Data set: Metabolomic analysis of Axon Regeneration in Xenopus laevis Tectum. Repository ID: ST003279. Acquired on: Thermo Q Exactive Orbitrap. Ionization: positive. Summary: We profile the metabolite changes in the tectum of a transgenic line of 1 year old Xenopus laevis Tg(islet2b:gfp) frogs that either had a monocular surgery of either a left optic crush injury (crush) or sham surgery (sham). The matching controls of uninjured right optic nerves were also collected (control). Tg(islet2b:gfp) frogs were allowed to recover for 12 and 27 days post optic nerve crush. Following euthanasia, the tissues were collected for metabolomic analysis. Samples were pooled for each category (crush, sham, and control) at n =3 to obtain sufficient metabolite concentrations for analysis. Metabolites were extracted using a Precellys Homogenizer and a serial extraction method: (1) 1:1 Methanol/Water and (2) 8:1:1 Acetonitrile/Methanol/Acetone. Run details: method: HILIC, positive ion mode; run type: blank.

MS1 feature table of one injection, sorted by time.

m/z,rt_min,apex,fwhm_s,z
324.1496,0.73,1.2e5,10,1
321.2196,0.73,1.2e5,4,-
328.2313,0.73,1.1e5,4,1
215.1244,0.73,1.1e5,4,-
312.2881,0.73,1.1e5,4,-
90.9768,0.73,1.1e5,4,-
208.1170,0.73,9.8e4,4,-
127.1226,0.73,9.8e4,4,-
365.1554,0.73,9.6e4,4,-
155.1438,0.73,9.6e4,4,-
146.9797,0.73,9.3e4,4,-
251.1841,0.73,8.9e4,4,-
233.0775,0.73,8.7e4,4,-
597.3368,0.73,8.7e4,8,1
321.1293,0.73,8.3e4,4,-
132.0027,0.73,8.2e4,4,-
631.2978,0.73,8.2e4,8,-
158.1533,0.73,8.0e4,4,-
160.1325,0.73,8.0e4,4,-
114.1275,0.73,7.8e4,4,-
553.3110,0.73,7.8e4,8,-
587.2718,0.73,7.7e4,8,-
277.1037,0.73,7.6e4,4,-
239.1478,0.73,7.5e4,4,-
641.3629,0.73,7.4e4,7,1
371.0904,0.73,7.4e4,4,-
173.0777,0.73,6.9e4,4,-
104.9922,0.73,6.8e4,4,-
129.1382,0.73,6.6e4,4,-
155.1535,0.73,6.5e4,4,-
270.3141,0.73,6.4e4,4,-
330.3138,0.73,6.4e4,4,-
302.2829,0.73,6.3e4,4,-
122.0961,0.73,6.2e4,4,-
121.9741,0.73,5.9e4,4,-
372.2573,0.73,5.6e4,4,-
228.2312,0.73,5.6e4,4,-
254.2829,0.73,5.6e4,4,-
186.1844,0.73,5.5e4,5,-
172.1688,0.73,5.4e4,4,-
472.3610,0.73,5.3e4,4,-
374.3398,0.73,5.0e4,4,-
509.2850,0.73,5.0e4,8,-
543.2459,0.73,4.8e4,8,-
144.1377,0.73,4.8e4,4,-
150.1271,0.73,4.7e4,4,-
291.2146,0.73,4.6e4,5,-
342.3350,0.73,4.4e4,4,-
174.1481,0.73,4.4e4,5,-
200.1999,0.73,4.3e4,4,-
172.9790,0.73,4.3e4,5,-
280.2986,0.73,4.3e4,4,-
387.0852,0.73,4.2e4,4,-
354.1469,0.79,9.4e4,17,1
611.3723,0.79,6.4e4,17,-
83.0607,0.83,3.4e5,7,1
81.0450,0.83,1.4e5,3,-
69.0452,0.83,1.1e5,5,-
203.1745,0.83,9.1e4,3,-
90.9768,0.83,7.2e4,4,-
251.1841,0.83,5.8e4,12,-
685.3890,0.83,4.3e4,4,-
87.0999,0.85,3.6e5,3,-
282.3141,0.85,3.6e5,3,1
95.0604,0.85,2.7e5,3,-
118.1223,0.85,1.7e5,3,-
100.1121,0.85,1.6e5,3,-
132.1014,0.85,1.4e5,3,-
123.0787,0.85,1.2e5,3,-
94.0652,0.85,1.2e5,3,-
116.1067,0.85,1.1e5,3,-
119.1176,0.85,8.8e4,3,-
105.1039,0.85,7.8e4,3,-
97.0761,0.85,7.5e4,3,-
108.0806,0.85,7.0e4,3,-
553.3109,0.85,6.6e4,3,-
101.1074,0.85,6.6e4,3,-
597.3369,0.85,6.4e4,3,-
296.2932,0.85,6.4e4,12,-
104.9921,0.85,6.2e4,7,-
587.2720,0.85,6.0e4,6,1
631.2977,0.85,6.0e4,3,1
114.1275,0.85,5.9e4,4,-
641.3626,0.85,5.8e4,3,-
147.1202,0.85,5.7e4,3,-
114.1105,0.85,5.5e4,4,-
675.3239,0.85,4.8e4,3,1
106.0650,0.85,4.7e4,3,-
160.1324,0.85,4.6e4,3,-
118.0860,0.89,2.0e5,7,-
494.4391,0.89,7.7e4,15,-
321.1294,0.89,5.6e4,11,-
436.3976,0.89,5.5e4,14,-
155.1438,0.89,5.5e4,12,-
464.4288,0.89,4.3e4,14,-
557.4360,0.90,8.7e4,16,1
552.4808,0.90,6.7e4,15,1
87.1000,0.92,2.8e5,4,-
103.0947,0.92,1.6e5,4,-
95.0605,0.92,1.6e5,4,-
